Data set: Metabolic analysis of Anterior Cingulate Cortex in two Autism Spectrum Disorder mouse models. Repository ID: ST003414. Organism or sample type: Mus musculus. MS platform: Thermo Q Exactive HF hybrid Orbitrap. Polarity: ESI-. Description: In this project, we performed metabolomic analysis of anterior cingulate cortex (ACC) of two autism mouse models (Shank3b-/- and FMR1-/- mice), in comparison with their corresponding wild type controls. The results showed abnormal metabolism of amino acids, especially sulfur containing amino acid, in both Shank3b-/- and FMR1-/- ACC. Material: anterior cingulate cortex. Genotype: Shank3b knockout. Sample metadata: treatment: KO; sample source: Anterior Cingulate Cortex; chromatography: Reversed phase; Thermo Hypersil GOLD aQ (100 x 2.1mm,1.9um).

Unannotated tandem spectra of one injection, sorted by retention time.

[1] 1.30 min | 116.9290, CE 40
[116.9289:999]; [99.9262:326]

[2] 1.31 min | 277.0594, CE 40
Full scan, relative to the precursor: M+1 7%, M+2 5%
[124.0077:999]; [88.0406:73]; [79.9576:83]

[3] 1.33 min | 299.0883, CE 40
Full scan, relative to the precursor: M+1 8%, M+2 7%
[130.0626:385]; [88.0406:999]

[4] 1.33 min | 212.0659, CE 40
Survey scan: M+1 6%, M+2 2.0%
[130.0626:249]; [88.0406:999]

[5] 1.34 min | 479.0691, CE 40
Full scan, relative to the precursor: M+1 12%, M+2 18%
[283.1143:179]; [212.0662:115]; [130.0626:504]; [128.0363:49]; [112.0525:41]; [88.0407:999]; [59.0141:41]

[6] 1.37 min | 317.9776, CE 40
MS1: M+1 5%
[302.2870:95]; [235.9741:611]; [191.9849:124]; [59.0140:999]

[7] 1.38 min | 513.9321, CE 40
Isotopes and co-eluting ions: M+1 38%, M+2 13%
[484.1227:48]; [339.3719:58]; [317.9766:135]; [302.3071:120]; [302.2718:85]; [293.1609:53]; [243.8716:56]; [235.9741:664]; [191.9841:67]; [141.0170:411]; [59.0140:999]; [56.0603:44]

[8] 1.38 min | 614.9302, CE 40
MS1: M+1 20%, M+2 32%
[320.9987:95]; [302.3009:97]; [238.9944:71]; [235.2539:48]; [223.0207:205]; [156.9914:79]; [141.0173:999]; [97.0315:43]; [59.0140:817]

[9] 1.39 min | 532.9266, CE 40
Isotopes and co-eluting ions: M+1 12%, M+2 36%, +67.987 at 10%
[438.1185:51]; [321.0602:41]; [302.3007:67]; [274.0583:46]; [238.9945:111]; [156.9916:177]; [141.0173:925]; [111.9037:41]; [59.0140:999]

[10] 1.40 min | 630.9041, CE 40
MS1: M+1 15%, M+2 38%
[442.6870:53]; [336.9720:76]; [302.3119:81]; [302.2781:98]; [238.9948:145]; [156.9914:221]; [141.0174:811]; [59.0141:999]

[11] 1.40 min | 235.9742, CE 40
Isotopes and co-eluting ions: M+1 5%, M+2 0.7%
[235.9738:42]; [191.9845:77]; [59.0140:999]

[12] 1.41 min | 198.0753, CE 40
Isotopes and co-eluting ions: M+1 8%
[116.0720:999]

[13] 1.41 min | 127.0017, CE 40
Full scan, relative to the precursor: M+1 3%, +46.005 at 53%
[109.2040:53]; [104.2211:52]; [85.0299:121]; [59.0140:999]; [58.1665:48]; [53.2984:47]

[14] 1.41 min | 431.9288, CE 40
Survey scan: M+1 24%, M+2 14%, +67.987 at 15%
[302.2927:71]; [235.9740:809]; [191.9850:92]; [156.9903:51]; [59.0140:999]

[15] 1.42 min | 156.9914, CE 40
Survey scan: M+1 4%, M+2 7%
[59.0140:999]

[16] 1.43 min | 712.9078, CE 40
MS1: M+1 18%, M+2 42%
[320.9981:234]; [307.7134:67]; [302.2830:199]; [238.9942:123]; [237.9826:78]; [223.0207:151]; [219.9183:64]; [156.9914:106]; [141.0172:999]; [98.9804:66]; [59.0141:978]

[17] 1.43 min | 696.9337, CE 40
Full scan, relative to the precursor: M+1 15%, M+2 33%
[320.9964:138]; [305.0247:145]; [302.2986:99]; [223.0191:172]; [173.0787:71]; [168.9582:75]; [141.0171:999]; [62.0383:80]; [62.0082:72]; [59.0140:852]

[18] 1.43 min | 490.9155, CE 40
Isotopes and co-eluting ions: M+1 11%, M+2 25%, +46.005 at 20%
[294.9016:128]; [249.1525:159]; [175.1980:155]; [159.0947:113]; [156.9914:395]; [141.0175:346]; [88.0351:126]; [85.9115:135]; [59.0140:999]; [52.9682:115]

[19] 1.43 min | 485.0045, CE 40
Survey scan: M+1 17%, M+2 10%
[456.0854:148]; [306.1200:135]; [237.2041:139]; [141.0172:999]; [73.0732:153]; [60.8920:113]; [59.0141:695]

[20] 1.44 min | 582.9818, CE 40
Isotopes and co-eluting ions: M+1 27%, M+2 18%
[302.3079:380]; [302.2745:288]; [175.8481:247]; [163.9916:278]; [145.1807:257]; [141.0174:999]; [59.0140:950]

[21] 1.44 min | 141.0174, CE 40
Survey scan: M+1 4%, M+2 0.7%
[59.0140:999]

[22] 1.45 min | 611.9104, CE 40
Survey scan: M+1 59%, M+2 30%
[317.9773:170]; [235.9750:658]; [213.0970:181]; [141.0168:318]; [87.0877:161]; [59.0140:999]

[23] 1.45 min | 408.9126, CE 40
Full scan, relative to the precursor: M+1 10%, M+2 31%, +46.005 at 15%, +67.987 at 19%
[371.6730:227]; [212.9097:156]; [168.7961:161]; [156.9915:718]; [78.9594:170]; [59.0141:999]

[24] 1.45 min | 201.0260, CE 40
[201.0256:122]; [157.0364:43]; [78.9593:91]; [59.0140:999]

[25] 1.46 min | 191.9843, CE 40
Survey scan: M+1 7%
[107.9268:58]; [59.0140:999]

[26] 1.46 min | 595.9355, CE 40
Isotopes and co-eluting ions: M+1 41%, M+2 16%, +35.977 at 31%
[454.7287:645]; [302.2335:633]; [141.0166:614]; [59.0140:999]

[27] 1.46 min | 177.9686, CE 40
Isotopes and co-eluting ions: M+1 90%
[151.9532:45]; [96.9701:105]; [80.9655:54]; [59.0141:999]

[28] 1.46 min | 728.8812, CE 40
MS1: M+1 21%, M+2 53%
[708.4719:229]; [679.5268:240]; [417.4121:252]; [401.9095:220]; [302.2774:427]; [205.1723:258]; [156.9908:276]; [141.0176:759]; [73.0706:184]; [59.0141:999]

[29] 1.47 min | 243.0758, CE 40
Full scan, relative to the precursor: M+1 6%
[153.0315:114]; [145.0987:999]; [145.0627:68]; [59.0141:52]

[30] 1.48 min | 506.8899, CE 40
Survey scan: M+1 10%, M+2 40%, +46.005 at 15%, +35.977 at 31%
[505.2029:456]; [432.1565:421]; [320.7336:370]; [302.2975:999]; [156.9910:637]; [99.8992:405]; [59.0141:513]

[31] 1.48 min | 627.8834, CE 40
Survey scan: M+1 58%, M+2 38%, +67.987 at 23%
[401.0600:557]; [302.3109:902]; [302.2754:801]; [235.9742:691]; [60.0404:405]; [59.0141:999]

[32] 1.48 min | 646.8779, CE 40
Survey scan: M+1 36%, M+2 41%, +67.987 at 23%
[606.3222:282]; [536.6008:292]; [328.8479:285]; [156.9910:645]; [59.0140:999]; [56.0805:292]

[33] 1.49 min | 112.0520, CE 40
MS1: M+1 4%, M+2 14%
[112.0520:999]; [110.0370:8]

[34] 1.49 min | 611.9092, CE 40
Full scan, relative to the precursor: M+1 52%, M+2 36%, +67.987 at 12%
[389.2609:322]; [235.9731:694]; [116.9220:234]; [59.0138:999]

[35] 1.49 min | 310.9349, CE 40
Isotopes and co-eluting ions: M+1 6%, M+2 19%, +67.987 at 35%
[302.3095:603]; [156.9920:403]; [147.1025:193]; [78.9593:341]; [59.0140:999]

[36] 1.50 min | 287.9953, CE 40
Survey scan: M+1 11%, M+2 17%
[254.3535:116]; [244.7554:95]; [82.9080:98]; [60.6483:100]; [59.4654:98]; [59.0141:999]

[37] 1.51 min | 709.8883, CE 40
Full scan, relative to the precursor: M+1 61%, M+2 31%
[554.2123:385]; [302.2931:999]; [235.9740:488]; [142.9698:333]; [59.0140:716]

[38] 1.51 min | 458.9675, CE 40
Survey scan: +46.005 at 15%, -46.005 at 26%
[433.2234:251]; [382.0616:246]; [231.7707:254]; [141.0174:952]; [117.9328:254]; [59.0140:999]; [57.9513:195]

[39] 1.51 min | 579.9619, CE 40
[302.2897:999]; [297.7880:387]; [208.4902:387]; [132.1346:324]; [130.4402:280]; [90.7208:329]; [54.1708:359]

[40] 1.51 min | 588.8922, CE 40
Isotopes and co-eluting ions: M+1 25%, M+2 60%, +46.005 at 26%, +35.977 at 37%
[472.5005:339]; [144.1430:367]; [80.9659:417]; [59.0142:999]; [50.0325:326]

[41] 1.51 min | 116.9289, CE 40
[116.9289:999]; [100.9262:36]; [99.9261:327]

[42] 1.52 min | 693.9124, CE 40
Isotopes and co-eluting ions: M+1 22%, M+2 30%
[454.7780:532]; [275.1066:470]; [172.9613:446]; [129.9111:459]; [122.1353:465]; [59.0140:999]

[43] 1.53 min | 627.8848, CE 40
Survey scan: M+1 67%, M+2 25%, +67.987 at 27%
[523.2504:466]; [332.7484:473]; [302.2922:999]; [147.1495:550]; [112.1136:416]; [80.9689:455]; [59.0141:751]

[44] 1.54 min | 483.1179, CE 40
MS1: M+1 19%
[480.4323:394]; [451.0940:431]; [445.4585:408]; [423.1052:457]; [421.6829:383]; [348.2607:392]; [302.3128:394]; [222.0068:342]; [145.9366:427]; [145.0145:401]; [139.0282:414]; [59.0140:999]; [58.9151:392]

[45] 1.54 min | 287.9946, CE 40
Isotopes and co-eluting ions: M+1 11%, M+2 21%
[154.1351:91]; [148.0556:111]; [111.0201:341]; [59.0141:999]

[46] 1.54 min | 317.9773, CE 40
[235.9740:559]; [208.9507:42]; [191.9851:86]; [59.0140:999]

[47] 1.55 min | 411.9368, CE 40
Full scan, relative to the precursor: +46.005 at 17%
[302.2912:516]; [235.9740:518]; [69.9492:177]; [59.0140:999]

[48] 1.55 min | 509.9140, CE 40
[455.2673:829]; [445.2177:769]; [391.9491:835]; [235.9761:999]; [59.0141:931]

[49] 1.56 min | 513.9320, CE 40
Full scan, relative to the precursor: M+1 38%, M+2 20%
[302.3081:238]; [302.2717:209]; [288.8163:107]; [236.9722:111]; [235.9739:789]; [191.9839:141]; [141.0175:409]; [59.0140:999]

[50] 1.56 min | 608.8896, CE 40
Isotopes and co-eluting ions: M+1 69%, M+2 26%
[466.5935:343]; [413.6402:374]; [235.9744:999]; [167.3975:344]; [127.3378:310]; [59.0141:817]; [51.5470:363]

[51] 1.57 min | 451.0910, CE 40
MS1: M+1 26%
[451.0916:999]; [231.0336:164]; [216.9345:149]; [166.1523:165]; [159.1285:167]; [152.8592:146]; [145.0148:494]; [123.0654:149]; [112.9883:197]; [90.8583:150]; [59.0141:556]

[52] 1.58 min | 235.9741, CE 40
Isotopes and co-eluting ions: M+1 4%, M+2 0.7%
[235.9742:51]; [191.9846:77]; [59.0140:999]

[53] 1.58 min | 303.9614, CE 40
[302.3120:405]; [302.2788:416]; [255.9460:304]; [177.9685:778]; [101.1406:397]; [59.0141:999]

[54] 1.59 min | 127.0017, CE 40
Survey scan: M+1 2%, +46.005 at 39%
[118.8894:343]; [80.9731:275]; [59.0139:999]

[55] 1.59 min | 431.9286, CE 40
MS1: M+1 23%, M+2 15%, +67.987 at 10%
[311.0130:99]; [302.2974:244]; [235.9742:999]; [199.2031:107]; [191.9851:128]; [176.8928:105]; [84.8928:102]; [59.0140:986]

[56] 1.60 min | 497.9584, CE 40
[403.0636:231]; [235.9737:752]; [172.9661:214]; [141.0169:408]; [59.0141:999]

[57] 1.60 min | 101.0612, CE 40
[101.0611:999]; [100.9339:234]; [100.9261:272]; [99.9261:977]

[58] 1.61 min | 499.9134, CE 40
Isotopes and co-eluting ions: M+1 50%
[255.6867:871]; [235.9721:999]; [101.4762:760]; [83.2133:768]; [60.9541:651]; [59.0140:987]; [58.3346:688]

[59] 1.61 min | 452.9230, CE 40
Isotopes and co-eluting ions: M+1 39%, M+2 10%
[302.3137:901]; [302.2739:999]; [233.9613:459]; [212.8531:485]; [150.9024:474]; [87.9075:539]; [59.0139:658]

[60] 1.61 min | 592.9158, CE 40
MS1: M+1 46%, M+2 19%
[369.1746:789]; [241.9988:999]; [180.0131:788]; [172.9662:838]; [124.0437:934]

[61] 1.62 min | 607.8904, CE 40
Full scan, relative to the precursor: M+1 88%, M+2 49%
[577.4733:564]; [420.3576:601]; [302.3055:665]; [235.9755:541]; [234.9773:790]; [81.0207:535]; [63.0866:564]; [59.0140:999]

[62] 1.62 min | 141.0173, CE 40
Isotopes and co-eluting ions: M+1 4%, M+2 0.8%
[59.0140:999]

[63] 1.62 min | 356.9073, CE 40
[177.2880:759]; [121.6975:802]; [109.7001:884]; [102.3472:775]; [87.2188:910]; [82.6490:766]; [74.7090:999]; [59.0140:922]
